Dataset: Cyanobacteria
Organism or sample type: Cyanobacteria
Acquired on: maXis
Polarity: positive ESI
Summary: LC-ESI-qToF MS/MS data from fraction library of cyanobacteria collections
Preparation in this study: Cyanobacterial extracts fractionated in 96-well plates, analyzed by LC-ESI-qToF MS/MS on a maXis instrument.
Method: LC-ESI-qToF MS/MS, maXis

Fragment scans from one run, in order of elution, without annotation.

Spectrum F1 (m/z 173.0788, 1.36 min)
BEGIN PEAKS
97.9948: 9999
101.0035: 5786
137.0005: 5400
107.0001: 5336
146.0079: 4487
116.0048: 3232
144.9850: 900
173.0761: 875
130.0072: 742
137.9981: 672
END PEAKS

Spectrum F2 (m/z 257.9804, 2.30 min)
BEGIN PEAKS
178.9461: 9999
134.9548: 2632
179.9624: 2191
197.9734: 2162
196.9583: 1749
183.1004: 1664
257.9773: 1366
101.9486: 1053
237.1879: 839
240.9607: 768
END PEAKS

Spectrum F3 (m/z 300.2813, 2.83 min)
BEGIN PEAKS
300.2784: 9999
140.1447: 814
263.7325: 627
240.9891: 586
162.9717: 568
223.9449: 291
283.1687: 272
175.0601: 250
200.9703: 220
221.1162: 217
END PEAKS

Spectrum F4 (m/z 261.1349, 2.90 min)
BEGIN PEAKS
261.1317: 9999
183.1495: 2201
183.0951: 1626
162.9712: 1609
179.1029: 1313
245.0770: 1100
156.1358: 1084
183.0709: 1001
185.1232: 1001
185.0880: 985
END PEAKS

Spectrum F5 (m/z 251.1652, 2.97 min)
BEGIN PEAKS
251.1627: 9999
162.9736: 1776
170.9139: 1542
233.1053: 1479
249.1442: 1308
187.1216: 965
138.8161: 919
171.0989: 888
162.9964: 857
173.0856: 857
END PEAKS

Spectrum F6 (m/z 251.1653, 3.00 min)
BEGIN PEAKS
251.1629: 9999
249.1477: 1133
235.0927: 892
212.0798: 433
135.0751: 424
173.0738: 384
211.1492: 384
233.1515: 384
162.9740: 370
164.0736: 335
END PEAKS

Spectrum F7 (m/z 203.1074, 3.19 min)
BEGIN PEAKS
203.1046: 9999
162.9732: 2610
113.0445: 745
201.1593: 643
185.1040: 604
107.0014: 591
116.9609: 591
105.0728: 578
200.1444: 578
158.9635: 565
END PEAKS

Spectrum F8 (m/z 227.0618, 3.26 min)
BEGIN PEAKS
188.0542: 9999
197.0571: 8661
163.1114: 4538
134.9769: 4372
194.9834: 3630
212.9924: 2920
135.1168: 2376
206.0587: 1600
116.9672: 1435
145.9279: 1352
END PEAKS

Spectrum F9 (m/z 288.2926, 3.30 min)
BEGIN PEAKS
288.2900: 9999
286.3029: 1389
241.1245: 1034
174.0478: 969
189.0896: 872
258.0891: 840
98.0006: 824
176.1362: 824
197.0956: 824
102.0953: 807
END PEAKS

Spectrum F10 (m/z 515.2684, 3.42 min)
BEGIN PEAKS
273.1106: 9999
515.2618: 8315
513.2458: 2636
265.1434: 2126
274.1136: 1925
272.1017: 1675
191.1051: 1578
179.0687: 953
338.1473: 953
215.0654: 847
END PEAKS

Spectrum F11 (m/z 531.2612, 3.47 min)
BEGIN PEAKS
531.2562: 9999
529.2391: 3857
215.0702: 2678
272.1012: 2529
211.0916: 1732
207.1018: 1299
213.0612: 1164
257.0797: 1164
123.0427: 1110
313.1418: 1001
END PEAKS

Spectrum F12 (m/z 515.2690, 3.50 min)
BEGIN PEAKS
515.2624: 9999
513.2463: 7817
273.1102: 4555
272.0958: 2436
373.1794: 1631
457.2193: 1495
377.1409: 1428
123.0382: 1395
313.1415: 1378
191.1054: 1311
END PEAKS

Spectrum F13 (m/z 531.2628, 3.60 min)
BEGIN PEAKS
529.2379: 9999
215.0647: 3523
272.1005: 3442
273.1090: 2895
313.1431: 2704
123.0421: 2513
529.3023: 2404
207.1010: 2213
397.1610: 2021
263.1264: 1994
END PEAKS

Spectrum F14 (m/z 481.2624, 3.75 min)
BEGIN PEAKS
481.2569: 9999
479.2381: 1710
308.1359: 738
423.2185: 641
237.1603: 593
463.2624: 572
149.1309: 552
405.1957: 538
449.2217: 531
281.1381: 517
END PEAKS

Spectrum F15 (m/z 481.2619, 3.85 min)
BEGIN PEAKS
481.2562: 9999
479.2423: 1695
463.2464: 749
465.2416: 738
367.1166: 617
299.9411: 606
235.1325: 595
307.0872: 595
248.1062: 584
370.0013: 573
END PEAKS

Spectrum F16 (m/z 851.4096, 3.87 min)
BEGIN PEAKS
437.1928: 9999
438.1973: 2820
439.2073: 1032
440.1982: 471
453.1553: 406
428.7423: 394
608.6564: 368
808.0104: 368
435.2575: 361
496.7656: 361
END PEAKS

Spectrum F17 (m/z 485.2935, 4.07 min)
BEGIN PEAKS
485.2892: 9999
483.2693: 3911
482.2547: 1698
467.2776: 816
273.1067: 732
319.2201: 638
233.1447: 629
337.0755: 563
346.1096: 563
279.8862: 554
END PEAKS

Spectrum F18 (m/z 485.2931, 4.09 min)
BEGIN PEAKS
485.2871: 9999
483.2695: 2408
465.2644: 1446
482.2616: 625
467.2759: 597
319.2253: 541
135.0061: 485
318.2072: 478
333.1731: 407
449.2582: 393
END PEAKS

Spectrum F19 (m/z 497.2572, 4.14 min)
BEGIN PEAKS
497.2529: 9999
495.2361: 7216
311.1650: 3515
437.2418: 3105
367.1806: 1877
323.1961: 1518
463.2149: 1518
256.1012: 1467
481.2493: 1365
477.2302: 1279
END PEAKS

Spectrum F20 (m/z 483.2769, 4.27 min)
BEGIN PEAKS
481.2578: 9999
483.2736: 3940
465.2584: 1399
395.1800: 1196
466.2598: 1114
319.2264: 1059
323.0999: 910
380.1455: 883
349.1255: 856
480.2472: 842
END PEAKS

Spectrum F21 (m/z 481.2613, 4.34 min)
BEGIN PEAKS
481.2572: 9999
479.2367: 3859
139.0716: 1365
392.1601: 1365
466.2785: 1185
215.1908: 1167
146.0769: 1095
393.1605: 1095
372.9471: 1023
419.8918: 1023
END PEAKS

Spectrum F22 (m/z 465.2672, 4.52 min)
BEGIN PEAKS
465.2623: 9999
463.2491: 2153
435.2465: 2086
449.2660: 1211
317.2114: 1009
332.9620: 901
149.0213: 888
328.0809: 794
420.8421: 781
462.2246: 740
END PEAKS

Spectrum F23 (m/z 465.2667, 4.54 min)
BEGIN PEAKS
465.2616: 9999
449.2656: 1155
463.2455: 1103
316.1618: 770
435.2448: 633
397.2252: 522
450.2657: 496
109.0846: 488
354.3216: 488
315.1653: 479
END PEAKS

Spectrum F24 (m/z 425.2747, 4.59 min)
BEGIN PEAKS
425.2693: 9999
407.2580: 5385
269.1137: 3838
275.1268: 3745
408.2622: 3247
389.2484: 3025
261.1147: 2785
257.1169: 2287
289.1425: 1844
253.1346: 1826
END PEAKS

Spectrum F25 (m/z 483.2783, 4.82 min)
BEGIN PEAKS
483.2711: 9999
481.2562: 7846
273.1117: 1781
466.2690: 1351
317.2104: 1315
233.1555: 858
274.1146: 858
465.2556: 850
480.2492: 795
449.2381: 694
END PEAKS

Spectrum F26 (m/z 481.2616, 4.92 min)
BEGIN PEAKS
481.2545: 9999
479.2400: 3386
317.2060: 1905
273.1054: 1391
464.2515: 1361
367.1889: 1210
465.2616: 1159
381.1705: 998
395.1889: 968
461.2334: 948
END PEAKS

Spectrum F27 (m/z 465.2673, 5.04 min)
BEGIN PEAKS
465.2610: 9999
463.2448: 2900
246.1510: 742
446.2519: 708
445.2357: 597
183.0655: 512
313.1525: 512
364.1638: 503
367.9565: 469
442.2123: 469
END PEAKS

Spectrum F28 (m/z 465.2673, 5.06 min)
BEGIN PEAKS
465.2627: 9999
463.2463: 1638
447.2518: 1308
449.2632: 1083
409.0093: 584
187.1487: 555
445.1549: 555
387.2180: 537
310.6800: 518
417.2576: 518
END PEAKS

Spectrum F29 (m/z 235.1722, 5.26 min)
BEGIN PEAKS
235.1701: 9999
179.1068: 1401
152.9120: 527
212.0782: 502
176.0938: 486
213.0967: 454
165.0558: 429
159.0817: 413
216.9783: 413
137.0581: 405
END PEAKS

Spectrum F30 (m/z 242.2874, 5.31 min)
BEGIN PEAKS
242.2849: 9999
162.9710: 1485
233.1172: 884
167.0921: 691
215.1150: 680
123.1139: 646
181.9842: 601
113.0957: 590
232.1115: 590
240.0621: 590
END PEAKS

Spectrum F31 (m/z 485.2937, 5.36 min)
BEGIN PEAKS
485.2874: 9999
483.2711: 5229
317.2089: 2409
465.2638: 1579
447.2481: 1395
398.2054: 1046
482.2524: 913
450.2558: 810
466.2661: 749
283.1216: 728
END PEAKS

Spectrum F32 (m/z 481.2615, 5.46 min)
BEGIN PEAKS
481.2584: 9999
449.2313: 1283
281.1118: 1204
464.2478: 1204
479.2376: 1178
463.2522: 829
338.1518: 803
465.2284: 733
273.1053: 663
271.0931: 654
END PEAKS

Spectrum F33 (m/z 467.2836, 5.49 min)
BEGIN PEAKS
467.2782: 9999
465.2624: 3513
301.2122: 561
449.2637: 289
369.2018: 248
447.2515: 242
450.2646: 234
464.2417: 218
302.2222: 177
350.2313: 166
END PEAKS

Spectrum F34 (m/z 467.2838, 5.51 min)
BEGIN PEAKS
467.2776: 9999
465.2609: 1684
301.2166: 389
449.2604: 312
450.2720: 203
464.2558: 188
214.0595: 128
447.2411: 106
251.1500: 102
315.2289: 102
END PEAKS

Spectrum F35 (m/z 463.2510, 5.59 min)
BEGIN PEAKS
463.2445: 9999
301.2143: 9833
461.2325: 6410
448.2482: 4253
135.1148: 3867
159.0137: 3591
191.1641: 3591
437.3992: 3369
449.2708: 3315
372.2404: 3259
END PEAKS

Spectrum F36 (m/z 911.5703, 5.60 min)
BEGIN PEAKS
467.2777: 9999
468.2808: 3508
301.2140: 2239
469.2849: 1188
464.2552: 961
315.2320: 752
465.2552: 652
449.2758: 580
447.2482: 508
575.1581: 481
END PEAKS

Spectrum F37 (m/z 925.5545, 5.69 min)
BEGIN PEAKS
467.2782: 9999
481.2603: 3779
468.2821: 2942
922.0119: 2189
466.2595: 2106
483.2397: 1902
465.2601: 1782
482.2491: 1710
463.2425: 1615
469.2712: 1423
END PEAKS

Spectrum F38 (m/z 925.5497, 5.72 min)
BEGIN PEAKS
467.2771: 9999
468.2786: 7348
465.2599: 6703
481.2556: 6508
922.0112: 4421
482.2573: 2749
463.2478: 2583
466.2599: 1473
469.2796: 1341
489.2628: 1307
END PEAKS

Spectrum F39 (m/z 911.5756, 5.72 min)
BEGIN PEAKS
467.2762: 9999
468.2795: 4038
465.2624: 2136
301.2152: 1620
466.2718: 792
449.2646: 743
464.2455: 707
469.2802: 580
463.2349: 523
464.7666: 509
END PEAKS

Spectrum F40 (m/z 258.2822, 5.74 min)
BEGIN PEAKS
258.2791: 9999
243.2088: 1733
189.1695: 1380
101.9503: 1128
227.1052: 976
131.0827: 926
241.1301: 926
256.2939: 909
212.9976: 892
248.1088: 892
END PEAKS

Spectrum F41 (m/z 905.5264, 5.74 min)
BEGIN PEAKS
463.2450: 9999
467.2739: 9721
465.2593: 8905
464.2478: 4255
466.2637: 2710
468.2744: 1793
461.2304: 1346
481.2525: 1100
462.2291: 1004
449.2579: 733
END PEAKS

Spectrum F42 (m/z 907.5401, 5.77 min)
BEGIN PEAKS
465.2608: 9999
467.2761: 9940
463.2451: 8525
464.2492: 4462
468.2794: 3696
466.2657: 2990
301.2127: 1686
461.2279: 1085
462.2304: 982
315.2296: 562
END PEAKS

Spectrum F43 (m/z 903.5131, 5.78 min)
BEGIN PEAKS
463.2443: 9999
465.2606: 5380
464.2482: 2937
467.2725: 2340
466.2618: 1943
461.2280: 1426
459.2167: 731
447.2502: 723
137.0533: 624
468.2770: 624
END PEAKS

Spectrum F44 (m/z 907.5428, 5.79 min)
BEGIN PEAKS
467.2759: 9999
465.2601: 8085
463.2462: 5981
466.2610: 3120
464.2490: 2048
468.2811: 1568
461.2278: 1213
449.2613: 945
447.2466: 812
301.2136: 725
END PEAKS

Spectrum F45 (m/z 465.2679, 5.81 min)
BEGIN PEAKS
465.2615: 9999
463.2434: 684
301.2118: 359
447.2494: 244
449.2691: 191
462.2340: 163
448.2579: 159
445.2404: 127
280.0956: 123
450.2688: 105
END PEAKS

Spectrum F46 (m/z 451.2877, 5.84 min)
BEGIN PEAKS
451.2834: 9999
449.2665: 5659
437.2221: 908
386.7359: 865
279.1637: 837
296.1339: 823
416.1073: 780
145.0994: 737
278.7914: 723
227.9640: 709
END PEAKS

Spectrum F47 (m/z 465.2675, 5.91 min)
BEGIN PEAKS
465.2607: 9999
463.2453: 2903
447.2508: 818
217.1248: 475
449.2632: 464
462.2340: 409
301.2212: 376
239.0940: 360
448.2489: 355
369.1056: 338
END PEAKS

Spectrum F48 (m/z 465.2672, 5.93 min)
BEGIN PEAKS
465.2607: 9999
463.2452: 1664
255.0981: 442
449.2741: 436
197.1007: 374
321.1910: 362
349.0883: 362
381.1083: 362
327.9311: 337
456.2831: 337
END PEAKS

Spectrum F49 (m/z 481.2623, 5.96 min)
BEGIN PEAKS
481.2564: 9999
479.2386: 2209
465.2584: 1046
325.1464: 1035
463.2453: 800
364.1938: 757
466.2701: 757
464.2424: 704
421.2430: 694
281.1270: 662
END PEAKS

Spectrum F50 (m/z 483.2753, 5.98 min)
BEGIN PEAKS
481.2571: 9999
483.2707: 7992
481.3387: 3576
463.2479: 1903
314.1187: 1826
165.0864: 1141
465.2525: 1081
315.1223: 1050
199.0397: 989
464.2515: 944
END PEAKS

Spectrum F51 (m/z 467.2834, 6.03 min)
BEGIN PEAKS
465.2604: 9999
431.2585: 2863
449.2682: 2841
432.2641: 2269
464.2521: 2130
433.2677: 1152
447.2507: 884
450.2560: 884
363.1956: 733
246.1412: 710
END PEAKS

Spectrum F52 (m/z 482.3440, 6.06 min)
BEGIN PEAKS
482.3409: 9999
199.0419: 7673
465.2612: 3470
463.2444: 3201
464.2460: 2398
395.1895: 1861
282.1194: 1824
351.1915: 1663
446.2339: 1610
283.1266: 1592
END PEAKS

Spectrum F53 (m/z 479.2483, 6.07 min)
BEGIN PEAKS
199.0424: 9999
151.0409: 5620
477.2349: 5390
200.0448: 4470
197.0293: 3825
169.0342: 3640
463.2500: 3593
183.0413: 3547
165.0525: 3457
314.1108: 3042
END PEAKS

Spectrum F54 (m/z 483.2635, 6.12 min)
BEGIN PEAKS
481.2569: 9999
481.3368: 4702
483.2589: 1997
151.0408: 1675
464.2469: 1415
463.2449: 1302
197.0312: 1228
351.1897: 1079
243.0628: 1055
199.0391: 992
END PEAKS

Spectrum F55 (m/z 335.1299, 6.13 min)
BEGIN PEAKS
335.1257: 9999
258.2755: 1044
333.2058: 535
237.0773: 372
233.1153: 365
145.1019: 359
221.8159: 359
267.0866: 346
287.2421: 346
192.8961: 339
END PEAKS

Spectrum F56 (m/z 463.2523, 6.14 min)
BEGIN PEAKS
463.2465: 9999
447.2492: 3225
215.0666: 2971
272.1014: 2267
301.2128: 2191
273.1084: 2015
102.0671: 1485
461.2261: 1485
293.0868: 1435
312.2113: 1435
END PEAKS

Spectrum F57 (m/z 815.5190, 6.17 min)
BEGIN PEAKS
815.5112: 9999
226.9489: 1188
248.2036: 908
379.2196: 842
275.1979: 743
359.2317: 743
391.1681: 743
483.1808: 743
775.0363: 726
231.1094: 710
END PEAKS

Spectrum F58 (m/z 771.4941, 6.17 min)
BEGIN PEAKS
771.4848: 9999
335.1234: 1027
493.2821: 976
425.1288: 892
271.0274: 859
769.4478: 859
332.9555: 774
538.1894: 757
497.2950: 741
733.4932: 741
END PEAKS

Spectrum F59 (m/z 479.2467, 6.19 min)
BEGIN PEAKS
479.2411: 9999
199.0404: 3027
215.0685: 1765
124.0567: 1394
449.2263: 1372
424.0954: 1263
272.0986: 1242
167.0642: 1177
229.0897: 1133
229.1237: 1133
END PEAKS

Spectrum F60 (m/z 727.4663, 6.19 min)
BEGIN PEAKS
727.4604: 9999
450.2670: 1629
448.2554: 1161
698.2652: 1142
335.1236: 1124
449.2630: 1124
447.2791: 1030
452.2843: 955
165.1608: 880
451.2716: 880
END PEAKS

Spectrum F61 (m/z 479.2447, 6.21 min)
BEGIN PEAKS
479.2415: 9999
272.1075: 2084
199.0424: 1999
133.1026: 1479
248.1059: 1395
184.8332: 1291
421.2460: 1208
217.1541: 1188
148.1165: 1166
462.2762: 1166
END PEAKS

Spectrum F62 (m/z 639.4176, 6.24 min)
BEGIN PEAKS
639.4090: 9999
245.0647: 1079
393.0940: 886
507.0517: 853
359.2177: 821
360.2325: 821
572.2300: 805
363.2553: 789
408.2076: 789
107.0835: 741
END PEAKS

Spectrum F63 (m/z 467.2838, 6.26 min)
BEGIN PEAKS
467.2774: 9999
273.1097: 1207
465.2571: 763
301.2142: 586
272.1028: 412
215.0694: 270
449.2626: 238
247.1664: 200
275.1999: 198
302.2189: 184
END PEAKS

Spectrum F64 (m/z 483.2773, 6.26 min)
BEGIN PEAKS
481.2546: 9999
215.0691: 2612
217.1573: 2412
272.1015: 2151
397.2050: 1736
480.2459: 1551
273.1080: 1521
480.2594: 1505
218.1583: 1490
466.2657: 1274
END PEAKS

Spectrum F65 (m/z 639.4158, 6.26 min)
BEGIN PEAKS
639.4091: 9999
332.1890: 614
201.1620: 569
206.9960: 569
377.0940: 558
127.0357: 535
302.1335: 523
563.2537: 523
554.9571: 512
171.0567: 500
END PEAKS

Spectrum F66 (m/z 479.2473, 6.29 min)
BEGIN PEAKS
479.2439: 9999
273.1090: 4087
215.0656: 3452
161.0581: 3254
116.0800: 2817
325.0673: 2580
477.2300: 2459
107.0858: 2380
217.1552: 2380
315.8116: 2341
END PEAKS

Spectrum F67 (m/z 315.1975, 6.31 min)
BEGIN PEAKS
288.1255: 9999
131.0766: 7630
159.1140: 7630
153.0522: 7368
226.2453: 7368
113.0571: 7237
152.9439: 6974
215.0096: 6974
167.1101: 6843
292.1028: 6843
END PEAKS

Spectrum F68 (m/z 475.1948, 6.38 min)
BEGIN PEAKS
475.1901: 9999
443.2177: 1677
473.2516: 1316
135.1218: 965
301.2213: 877
473.1907: 877
457.2749: 789
375.1572: 768
258.1227: 757
445.1882: 702
END PEAKS

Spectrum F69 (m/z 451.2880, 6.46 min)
BEGIN PEAKS
451.2822: 9999
449.2661: 2221
433.2730: 2132
434.2719: 497
431.2516: 448
217.1565: 319
428.2572: 254
175.0918: 250
265.0903: 238
329.1820: 230
END PEAKS

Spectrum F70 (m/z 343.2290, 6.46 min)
BEGIN PEAKS
343.2247: 9999
341.2126: 2751
341.2639: 1020
151.0841: 887
255.1400: 784
106.9315: 769
334.7154: 725
154.0241: 695
155.0843: 666
166.1239: 666
END PEAKS

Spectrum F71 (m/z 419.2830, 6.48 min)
BEGIN PEAKS
275.1289: 9999
301.1450: 6272
293.1297: 5848
226.8955: 5743
275.2635: 5743
263.9440: 5529
205.1647: 5314
315.1610: 5209
179.1094: 5104
279.1338: 5104
END PEAKS

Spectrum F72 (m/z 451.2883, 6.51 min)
BEGIN PEAKS
449.2645: 9999
432.2586: 2510
431.2533: 2404
433.2662: 2284
434.2744: 1111
448.2547: 956
281.1087: 766
107.0465: 576
430.7597: 506
214.1028: 450
END PEAKS

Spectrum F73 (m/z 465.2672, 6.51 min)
BEGIN PEAKS
463.3004: 9999
465.2632: 9867
463.2477: 3208
447.2488: 2334
438.2729: 1196
248.0304: 1100
273.1243: 1081
137.0602: 1063
412.9543: 1063
281.1187: 1044
END PEAKS

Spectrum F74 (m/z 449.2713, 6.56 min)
BEGIN PEAKS
449.2657: 9999
431.2577: 3806
447.2487: 2986
432.2601: 1948
310.1212: 1542
429.2372: 1111
281.1143: 1045
433.2656: 1003
253.1220: 970
348.1969: 796
END PEAKS

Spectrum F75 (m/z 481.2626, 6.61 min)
BEGIN PEAKS
481.2578: 9999
272.1029: 4782
215.0691: 2448
217.1556: 2093
421.2378: 1836
273.1078: 900
257.0797: 731
124.0500: 668
463.2429: 660
479.2428: 644
END PEAKS

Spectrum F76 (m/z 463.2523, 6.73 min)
BEGIN PEAKS
463.2474: 9999
447.2507: 834
389.2060: 592
461.2271: 539
449.2623: 531
445.2640: 402
407.2227: 398
448.2557: 323
312.0947: 307
390.2104: 307
END PEAKS

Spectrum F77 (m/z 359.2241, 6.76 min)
BEGIN PEAKS
313.1757: 9999
314.1823: 5268
359.2207: 4628
341.2064: 1638
356.2569: 1351
177.0297: 1182
283.1696: 1182
312.1708: 1166
109.1031: 1014
231.1424: 980
END PEAKS

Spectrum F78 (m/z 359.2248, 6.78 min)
BEGIN PEAKS
313.1768: 9999
314.1818: 1826
231.1344: 1404
341.2097: 1122
232.1421: 1084
357.2000: 1032
330.1768: 799
134.0710: 570
301.1773: 570
356.2314: 565
END PEAKS

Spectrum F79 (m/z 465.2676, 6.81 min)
BEGIN PEAKS
463.2461: 9999
447.2461: 2384
446.2415: 1540
347.1981: 834
377.1709: 734
387.2189: 596
446.2886: 596
318.6863: 587
455.2467: 578
448.2583: 569
END PEAKS

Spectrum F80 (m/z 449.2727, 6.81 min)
BEGIN PEAKS
447.2448: 9999
295.1278: 7391
433.2625: 6565
296.1381: 5981
297.1446: 4332
434.2808: 2200
243.1681: 1960
291.1273: 1960
283.1996: 1926
446.3023: 1856
END PEAKS

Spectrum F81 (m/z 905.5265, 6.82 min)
BEGIN PEAKS
465.2598: 9999
463.2457: 5771
466.2654: 2293
464.2456: 2074
446.2435: 1135
447.2533: 972
461.2561: 718
467.2737: 702
481.2498: 604
772.1671: 579
END PEAKS

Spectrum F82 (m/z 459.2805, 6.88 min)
BEGIN PEAKS
442.2688: 9999
215.1055: 4404
189.0900: 4079
443.2693: 3693
459.2745: 3693
201.0168: 3452
397.2726: 3291
217.1209: 2517
299.2008: 2451
191.1035: 2242
END PEAKS

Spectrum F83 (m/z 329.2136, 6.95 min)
BEGIN PEAKS
171.1174: 9999
327.1914: 8530
326.3855: 6970
189.1286: 6784
199.1123: 6693
235.1018: 6326
327.3814: 5777
327.2273: 5687
313.2157: 5596
151.1573: 5501
END PEAKS

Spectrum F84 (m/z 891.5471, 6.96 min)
BEGIN PEAKS
449.2659: 9999
465.2622: 7563
447.2478: 6562
467.2715: 6078
451.2787: 6025
463.2468: 5424
466.2631: 3886
464.2518: 2832
452.2813: 1986
450.2698: 1675
END PEAKS

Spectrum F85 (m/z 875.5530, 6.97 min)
BEGIN PEAKS
449.2654: 9999
450.2696: 3869
431.2529: 2585
451.2786: 2180
465.2583: 1394
433.2664: 1365
281.1181: 1249
432.2638: 895
463.2491: 801
466.2611: 737
END PEAKS

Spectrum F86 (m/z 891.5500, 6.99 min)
BEGIN PEAKS
465.2608: 9999
449.2669: 5551
451.2803: 5136
463.2445: 4545
466.2588: 3525
467.2780: 2895
447.2519: 2859
450.2730: 1990
351.1916: 1234
433.2716: 1209
END PEAKS

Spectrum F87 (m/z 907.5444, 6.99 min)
BEGIN PEAKS
465.2607: 9999
467.2757: 4841
463.2455: 4787
464.2513: 3137
466.2636: 2323
447.2490: 2234
449.2645: 2092
481.2512: 1897
483.2786: 1649
468.2807: 1400
END PEAKS

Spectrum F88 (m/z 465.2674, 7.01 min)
BEGIN PEAKS
463.2436: 9999
447.2477: 2208
316.1252: 1243
449.2630: 988
450.2685: 831
273.1096: 688
432.2694: 681
298.1172: 674
448.2545: 599
217.1573: 591
END PEAKS

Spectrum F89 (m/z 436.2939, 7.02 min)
BEGIN PEAKS
436.2897: 9999
433.2680: 7520
434.2770: 5874
285.2201: 3493
289.0727: 2815
177.0879: 2475
369.2486: 2475
393.1413: 2475
283.0273: 2427
182.0511: 2378
END PEAKS

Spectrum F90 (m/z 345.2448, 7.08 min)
BEGIN PEAKS
343.2198: 9999
163.1120: 2487
147.0790: 2053
145.1008: 1931
309.2233: 1811
157.0991: 1738
327.2213: 1618
199.1497: 1594
263.0971: 1545
177.7984: 1473
END PEAKS

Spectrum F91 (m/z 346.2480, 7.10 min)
BEGIN PEAKS
346.2432: 9999
344.2266: 6052
118.0740: 4716
125.0581: 4364
306.1039: 3732
241.2383: 3519
293.1921: 3309
105.0686: 3168
129.0648: 3097
209.1577: 3097
END PEAKS

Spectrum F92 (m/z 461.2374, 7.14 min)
BEGIN PEAKS
167.0691: 9999
385.2114: 9999
461.2319: 9418
179.0323: 7094
315.1225: 6860
233.1408: 6396
262.1141: 6396
213.0474: 6161
420.2265: 6161
135.0455: 6044
END PEAKS

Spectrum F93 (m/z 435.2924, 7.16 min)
BEGIN PEAKS
435.2883: 9999
369.2375: 1267
433.2641: 1031
137.0585: 729
226.0935: 650
151.0746: 639
149.1361: 594
263.1630: 527
343.3755: 527
290.0427: 493
END PEAKS

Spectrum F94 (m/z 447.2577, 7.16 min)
BEGIN PEAKS
447.2521: 9999
153.0534: 7719
201.0977: 3859
301.1829: 3859
445.2228: 3674
151.0389: 3442
285.1487: 3210
209.0435: 2976
234.1361: 2976
410.2750: 2976
END PEAKS

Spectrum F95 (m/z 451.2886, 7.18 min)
BEGIN PEAKS
451.2833: 9999
449.2659: 1509
261.1500: 256
243.1439: 245
433.2733: 207
285.2174: 183
299.2409: 174
175.0311: 154
189.0947: 152
203.1097: 152
END PEAKS

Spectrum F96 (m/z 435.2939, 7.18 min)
BEGIN PEAKS
433.2452: 9999
359.2050: 2168
109.9824: 1662
285.2258: 1662
131.0169: 1638
137.0595: 1590
152.9933: 1421
177.1625: 1324
241.1367: 1253
189.0876: 1205
END PEAKS

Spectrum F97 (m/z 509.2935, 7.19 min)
BEGIN PEAKS
509.2873: 9999
301.2129: 3647
507.3236: 1180
424.3203: 679
332.0987: 668
205.1649: 644
271.0861: 644
492.3450: 632
302.2123: 620
463.2143: 608
END PEAKS

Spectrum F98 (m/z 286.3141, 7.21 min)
BEGIN PEAKS
286.3101: 9999
284.3335: 1229
271.1218: 514
181.1260: 446
94.0743: 438
245.1522: 422
179.0454: 407
226.1315: 392
191.0071: 384
148.0147: 376
END PEAKS

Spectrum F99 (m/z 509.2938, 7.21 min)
BEGIN PEAKS
509.2874: 9999
301.2123: 4597
302.2172: 1243
201.0913: 890
465.2587: 740
213.0355: 707
342.6960: 654
231.0585: 579
343.0829: 579
127.1097: 568
END PEAKS

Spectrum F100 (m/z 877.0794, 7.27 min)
BEGIN PEAKS
451.2837: 9999
452.2874: 3112
435.2488: 1781
449.2654: 908
436.2563: 681
285.2162: 639
509.2925: 637
447.2539: 472
450.2658: 467
463.2432: 445
END PEAKS

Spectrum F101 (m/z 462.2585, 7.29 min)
BEGIN PEAKS
379.1852: 9999
227.0683: 9154
448.2546: 8876
298.1194: 6347
201.0907: 6181
391.2233: 6069
439.7562: 5844
453.2642: 5561
322.1820: 4887
259.0230: 4719
END PEAKS

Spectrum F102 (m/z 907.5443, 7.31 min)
BEGIN PEAKS
465.2607: 9999
466.2644: 3257
298.1180: 1593
379.1847: 1350
448.2542: 823
467.2655: 799
481.2537: 559
227.0661: 428
228.0748: 421
463.2430: 409
END PEAKS

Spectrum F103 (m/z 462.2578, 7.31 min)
BEGIN PEAKS
379.1892: 9999
298.1174: 9916
227.0657: 7685
257.1227: 5537
462.2531: 4379
201.0881: 4255
259.1353: 3884
243.0315: 3842
311.1269: 3801
278.1094: 3635
END PEAKS

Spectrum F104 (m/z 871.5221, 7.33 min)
BEGIN PEAKS
447.2491: 9999
448.2550: 3444
431.2499: 2116
449.2561: 2033
385.2350: 1909
445.2349: 1826
419.2527: 1764
432.2619: 1452
433.2846: 1245
523.1865: 1224
END PEAKS

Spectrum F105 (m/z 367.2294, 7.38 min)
BEGIN PEAKS
367.2242: 9999
286.3025: 969
365.2082: 774
161.1289: 763
365.1324: 702
305.1684: 629
321.1843: 617
327.1339: 617
340.6620: 593
217.1572: 557
END PEAKS

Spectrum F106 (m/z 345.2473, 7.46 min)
BEGIN PEAKS
343.2236: 9999
345.2422: 2435
327.2341: 1965
131.0876: 1565
299.1994: 1356
145.1021: 1130
140.0805: 1095
107.0633: 974
119.0496: 974
147.1157: 939
END PEAKS

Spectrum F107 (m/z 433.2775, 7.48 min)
BEGIN PEAKS
433.2740: 9999
431.2565: 1194
285.2202: 955
177.0541: 925
393.2832: 687
430.2745: 657
273.1416: 627
225.1306: 567
283.2125: 567
109.0660: 527
END PEAKS

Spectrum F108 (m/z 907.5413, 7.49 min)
BEGIN PEAKS
465.2618: 9999
466.2648: 3205
298.1158: 1914
448.2560: 1849
379.1874: 1752
467.2691: 1265
495.2451: 1246
347.1881: 1228
481.2588: 996
463.2490: 908
END PEAKS

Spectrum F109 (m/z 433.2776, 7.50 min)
BEGIN PEAKS
433.2733: 9999
431.2760: 2378
285.2158: 1315
430.2613: 1075
172.0267: 860
267.1455: 812
417.2845: 788
431.2149: 765
189.0869: 693
124.1253: 669
END PEAKS

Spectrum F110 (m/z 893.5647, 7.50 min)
BEGIN PEAKS
465.2616: 9999
451.2829: 5405
466.2655: 2668
449.2659: 2624
448.2547: 2459
379.1887: 1515
298.1181: 1376
433.2704: 1376
447.2513: 1318
452.2851: 1278
END PEAKS

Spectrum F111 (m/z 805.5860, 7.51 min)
BEGIN PEAKS
361.2336: 9999
163.0764: 7559
787.5662: 6679
203.1063: 5919
243.1377: 5879
447.2501: 5799
465.2593: 5719
393.2763: 5039
149.1317: 5000
109.1013: 4880
END PEAKS

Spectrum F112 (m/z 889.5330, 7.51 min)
BEGIN PEAKS
465.2620: 9999
449.2659: 3877
447.2513: 3208
451.2829: 2746
466.2634: 2070
379.1866: 1780
298.1188: 1638
448.2567: 1389
450.2694: 1279
433.2719: 810
END PEAKS

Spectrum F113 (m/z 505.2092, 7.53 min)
BEGIN PEAKS
465.2589: 9999
466.2649: 3454
298.1149: 1527
448.2536: 1420
379.1933: 1100
213.0853: 1017
380.1910: 959
487.3060: 947
409.2314: 687
407.1237: 663
END PEAKS

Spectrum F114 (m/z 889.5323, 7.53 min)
BEGIN PEAKS
465.2592: 9999
449.2663: 7538
447.2475: 2729
466.2615: 2719
450.2697: 2348
451.2840: 1771
379.1912: 1225
298.1154: 1040
463.2421: 999
281.1161: 968
END PEAKS

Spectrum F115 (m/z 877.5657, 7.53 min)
BEGIN PEAKS
449.2652: 9999
451.2796: 4170
452.2869: 3261
447.2487: 2282
450.2676: 2282
433.2715: 1627
448.2508: 1406
509.2858: 908
453.2905: 861
285.2208: 845
END PEAKS

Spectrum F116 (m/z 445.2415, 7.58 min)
BEGIN PEAKS
445.2358: 9999
443.2844: 1442
217.1207: 1363
443.2322: 1269
425.3018: 1207
189.0895: 1175
137.0573: 1081
202.1071: 987
214.9165: 972
107.0467: 925
END PEAKS

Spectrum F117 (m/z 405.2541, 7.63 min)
BEGIN PEAKS
185.0609: 9999
171.1206: 8278
259.1323: 7851
333.1734: 7851
164.8438: 6991
95.0849: 6881
177.0845: 6666
178.0910: 6666
318.7260: 6451
161.0634: 6236
END PEAKS

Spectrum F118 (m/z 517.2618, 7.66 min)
BEGIN PEAKS
449.2687: 9999
450.2706: 3095
399.2357: 854
451.2806: 747
515.3154: 737
499.2457: 704
314.1168: 608
353.1807: 565
266.0903: 555
410.1497: 534
END PEAKS
